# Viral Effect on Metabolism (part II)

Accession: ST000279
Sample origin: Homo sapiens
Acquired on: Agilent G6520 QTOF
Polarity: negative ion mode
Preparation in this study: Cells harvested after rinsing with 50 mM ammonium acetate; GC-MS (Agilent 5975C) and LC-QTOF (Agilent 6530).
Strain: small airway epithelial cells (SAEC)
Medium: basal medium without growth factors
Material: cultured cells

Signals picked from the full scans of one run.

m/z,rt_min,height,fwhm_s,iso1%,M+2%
540.053,13.20,4.1e4,14,19,5
662.101,13.20,3.3e4,14,29,7
562.035,13.25,9.0e3,14,25,-
416.270,13.40,9.2e3,89,-,-
247.054,13.81,8.7e3,99,-,-
204.914,13.85,8.8e3,81,-,-
188.941,13.85,6.7e3,83,-,-
275.123,13.91,1.0e4,13,16,-
138.943,13.96,8.5e3,86,-,-
249.026,14.05,6.4e3,67,-,-
122.969,14.08,9.9e3,87,-,-
459.311,14.13,6.0e3,209,-,-
695.078,14.68,7.5e3,14,29,26
679.105,14.68,7.5e3,15,35,-
228.100,14.68,7.1e3,17,14,-
387.997,14.68,5.8e3,20,-,-
272.090,14.70,4.5e4,14,13,-
673.096,14.70,1.4e4,13,29,25
306.078,14.71,1.2e6,14,12,6
328.059,14.71,1.3e5,17,13,7
635.142,14.71,5.8e4,12,25,14
344.032,14.71,4.6e4,17,15,15
651.114,14.71,2.1e4,12,29,23
350.041,14.71,2.1e4,20,14,11
657.123,14.71,2.0e4,13,28,16
128.036,14.71,9.6e3,15,-,-
254.078,14.71,6.9e3,14,-,-
366.014,14.73,1.7e4,20,14,15
143.048,14.73,1.1e4,15,-,-
288.067,14.73,6.1e3,15,30,-
248.975,14.91,2.3e4,32,-,-
172.038,15.00,2.7e4,9,18,-
345.081,15.00,2.7e4,10,17,13
367.063,15.00,1.1e4,10,19,-
233.047,15.00,9.7e3,242,-,-
390.254,15.15,6.4e3,335,-,-
338.086,15.18,5.8e3,10,-,-
247.057,15.25,8.0e3,27,-,-
329.034,15.28,1.1e4,11,-,-
188.941,15.30,5.4e3,50,-,-
210.032,15.35,7.3e3,9,-,-
188.058,15.36,3.1e4,9,15,-
232.013,15.36,5.5e3,10,-,-
174.044,15.40,1.7e4,6,-,-
161.047,15.45,1.7e4,9,7,-
147.031,15.50,1.6e4,10,-,-
130.994,15.50,1.1e4,23,-,-
613.140,15.50,6.3e3,11,33,-
238.979,15.55,1.8e4,19,7,-
154.993,15.55,5.6e3,5,-,-
133.015,15.56,1.5e5,10,5,2
115.005,15.56,3.2e4,10,5,-
71.015,15.56,6.8e3,10,-,-
117.019,15.56,5.6e3,9,-,-
112.042,15.63,8.6e3,10,-,-
188.983,15.66,2.6e4,14,-,-
353.051,15.68,7.5e3,13,27,-
229.014,15.68,6.7e3,12,-,-
171.008,15.70,8.4e3,9,-,-
606.074,15.78,5.8e4,12,21,6
628.057,15.80,1.4e4,11,22,7
265.044,15.81,5.1e4,12,-,-
259.024,15.81,2.7e4,13,10,-
96.971,15.81,5.9e3,13,-,-
145.016,15.85,5.8e3,19,-,-
565.047,15.90,9.1e4,11,19,5
603.002,15.90,6.9e3,11,19,16
587.029,15.91,2.1e4,11,19,7
322.046,15.93,5.4e3,10,-,-
425.080,16.01,1.4e4,12,20,15
323.029,16.13,8.1e3,11,13,-
346.056,16.15,7.6e4,12,14,3
368.038,16.16,1.2e4,10,-,-
165.020,16.26,9.2e5,18,8,1
121.031,16.26,7.4e5,18,8,1
77.041,16.26,4.7e4,18,7,-
187.002,16.26,1.9e4,14,9,-
353.028,16.26,6.6e3,11,-,-
174.951,16.65,1.4e4,23,-,-
611.144,16.83,3.9e4,12,26,16
633.126,16.85,1.3e4,12,31,16
362.051,17.01,9.9e3,12,18,-
194.938,17.08,9.0e3,5,-,-
449.291,17.15,5.3e3,334,-,-
116.963,17.21,7.9e3,241,-,-
247.059,17.23,9.1e3,210,17,-
433.296,17.45,2.8e4,334,-,-
197.041,17.66,8.7e4,9,-,-
191.021,17.66,5.3e4,10,7,-
116.027,17.66,9.7e3,10,-,-
473.284,17.66,6.3e3,332,33,-
275.018,17.70,6.9e3,11,-,-
579.026,18.00,3.0e4,11,19,6
601.008,18.00,7.2e3,11,22,9
407.281,18.16,1.7e4,244,-,-
402.011,18.26,7.0e3,10,18,-
253.021,18.38,7.9e3,134,-,-
434.297,18.43,8.7e3,334,-,-
194.941,18.48,1.1e4,89,-,-
275.221,18.50,3.3e4,232,-,-
285.047,18.50,8.7e3,147,-,-
276.223,18.56,5.6e3,203,-,-
402.995,18.60,1.2e4,11,13,-
318.263,18.60,5.6e3,175,-,-
463.977,18.66,7.1e3,10,16,13
426.022,18.68,1.3e5,10,13,3
448.003,18.68,2.2e4,10,15,4
441.041,18.68,1.4e4,10,-,-
136.938,18.71,1.2e4,139,-,-
154.948,18.73,4.2e4,145,-,-
173.959,18.73,8.3e3,125,-,-
232.925,18.73,8.0e3,110,-,-
285.115,18.80,9.6e3,4,18,-
285.063,18.80,8.9e3,4,-,-
122.042,18.80,8.8e3,5,-,-
247.072,18.80,6.7e3,4,-,-
473.306,18.80,5.9e3,4,32,-
390.275,18.80,5.7e3,4,-,-
265.164,18.81,1.9e4,4,-,-
77.046,18.81,7.2e3,5,-,-
175.054,18.83,1.4e5,5,12,-
207.082,18.83,6.9e4,4,-,-
154.957,18.83,4.9e4,5,-,-
433.319,18.83,2.9e4,4,-,-
581.400,18.83,8.9e3,4,-,-
116.971,18.83,7.7e3,5,-,-
172.969,18.85,8.4e4,5,-,-
136.946,18.85,1.4e4,5,-,-
166.024,19.00,1.2e4,218,-,-
276.223,19.00,5.9e3,227,-,-
473.280,19.06,6.0e3,189,-,-
122.034,19.13,8.8e3,227,-,-
293.179,19.15,5.8e3,135,-,-
320.063,19.25,5.0e4,9,14,4
302.053,19.25,2.9e4,9,14,4
342.045,19.25,2.0e4,9,16,5
358.018,19.25,6.3e3,10,17,-
240.053,19.25,6.2e3,9,-,-
360.971,19.31,8.0e3,11,-,-
338.990,19.33,2.6e4,11,8,-
442.017,19.50,1.8e4,10,17,5
481.977,19.73,1.8e4,9,-,-
318.263,19.73,5.6e3,198,-,-
503.957,19.75,5.5e3,9,-,-
482.961,19.86,3.0e4,8,12,4
504.941,19.88,9.6e3,8,-,-
402.995,19.88,5.5e3,8,-,-
543.942,20.03,1.1e4,27,-,-
549.949,20.03,8.1e3,29,-,-
505.988,20.05,1.2e5,28,13,4
527.967,20.05,3.4e4,28,16,8
426.022,20.08,1.7e4,29,15,-
521.982,21.08,2.6e4,14,15,5
543.962,21.08,8.3e3,13,20,9
210.919,23.56,6.3e3,394,-,-
440.873,23.70,5.5e3,256,-,-
194.941,24.00,1.8e4,481,-,-
356.995,24.01,5.3e3,273,-,-
258.922,24.20,1.7e4,331,-,-
336.899,24.35,3.3e4,263,-,-
338.898,24.45,6.7e3,257,-,-
176.932,24.45,6.6e3,467,-,-
337.899,24.70,8.7e3,254,-,-
335.903,24.73,9.4e3,252,-,-
247.058,24.88,7.5e3,469,-,-
474.842,24.90,6.6e3,207,-,-
396.865,24.91,1.3e4,227,-,-
186.976,24.91,7.1e3,402,-,-
156.948,25.20,1.2e4,397,-,-
234.925,25.26,6.5e3,279,-,-
292.893,25.38,2.2e4,248,-,-
310.903,25.53,1.1e4,243,-,-
210.919,25.61,5.5e3,17,-,-
271.032,25.63,9.2e3,226,-,-
233.926,25.75,7.6e3,271,-,-
274.883,25.75,5.4e3,251,-,-
232.926,26.03,4.3e4,292,-,-
210.920,26.05,5.7e3,84,-,-
136.938,26.48,3.6e4,374,-,-
174.958,26.48,1.8e4,394,-,-
312.988,26.48,6.9e3,261,-,-
330.999,26.50,5.6e3,233,-,-
172.960,26.55,2.2e5,393,-,-
155.949,26.55,1.4e4,351,-,-
154.949,26.56,1.3e5,385,-,-
173.959,26.56,2.3e4,385,-,-
253.023,26.70,1.9e4,406,-,-
271.034,26.71,1.3e4,142,-,-
311.173,26.75,1.3e4,10,27,-
293.183,26.76,1.6e5,8,16,7
325.188,26.80,1.7e4,8,21,-
607.385,26.83,9.1e3,160,-,-
447.278,26.83,8.6e3,93,-,-
318.265,26.83,8.0e3,36,-,-
339.204,26.83,5.9e3,8,-,-
433.299,26.84,5.4e4,54,-,-
275.224,26.84,5.2e4,47,15,-
321.214,26.84,3.9e4,7,19,-
230.991,26.84,1.6e4,51,8,-
476.337,26.84,8.5e3,44,-,-
407.283,26.86,2.8e4,53,29,-
390.257,26.86,1.2e4,60,-,-
315.256,26.86,1.0e4,9,21,-
416.272,26.86,1.0e4,125,-,-
599.380,26.86,7.3e3,49,-,-
463.299,26.86,5.7e3,69,41,-
449.293,26.88,9.3e3,70,-,-
459.313,26.88,8.1e3,79,-,-
196.997,26.88,7.6e3,330,16,-
280.987,26.91,2.3e4,17,8,-
581.371,26.91,2.0e4,64,39,-
434.300,26.91,1.6e4,55,-,-
435.288,26.91,9.3e3,55,-,-
235.185,26.91,8.4e3,26,-,-
344.990,26.93,1.1e4,14,-,-
473.285,26.93,7.4e3,64,42,-
330.986,26.96,2.5e4,12,9,-
307.164,26.96,1.3e4,10,18,-
461.297,26.96,6.9e3,63,47,-
394.979,26.98,1.8e4,11,10,-
380.979,27.01,8.1e3,15,-,-
444.976,27.01,5.9e3,9,-,-
265.153,27.04,1.2e6,11,13,5
555.208,27.04,8.2e3,12,34,-
335.193,27.04,6.5e3,10,25,-
569.221,27.04,5.4e3,15,-,-
439.117,27.06,1.2e4,12,28,21
227.206,27.06,9.1e3,19,16,-
504.236,27.06,7.4e3,14,-,-
281.252,27.11,1.4e4,17,23,-
297.158,27.11,8.4e3,13,-,-
241.221,27.11,5.8e3,16,-,-
255.237,27.13,8.5e4,16,20,3
363.223,27.13,8.0e3,9,-,-
293.183,27.14,6.4e5,8,15,6
248.977,27.14,1.1e5,28,3,-
311.172,27.14,2.1e4,10,21,10
467.147,27.14,6.8e3,9,30,23
325.188,27.18,2.7e4,9,22,8
391.254,27.18,8.7e3,15,-,-
269.251,27.18,6.7e3,13,25,-
321.214,27.21,1.7e5,7,18,7
283.268,27.21,9.1e4,10,20,3
339.204,27.21,9.0e3,9,23,-
171.105,27.23,5.8e3,172,-,-
349.244,27.26,7.3e3,5,-,-
249.042,28.64,7.1e3,14,-,-
249.039,29.09,7.1e3,5,-,-
249.037,29.71,7.4e3,39,-,-
249.035,29.89,7.4e3,47,-,-
249.037,31.13,7.7e3,6,-,-
249.034,31.24,7.8e3,10,-,-
230.991,31.38,5.7e3,48,-,-
249.036,32.24,8.4e3,75,-,-
249.035,33.04,8.8e3,30,-,-
230.992,33.06,5.3e3,89,-,-
249.037,33.49,8.3e3,24,-,-
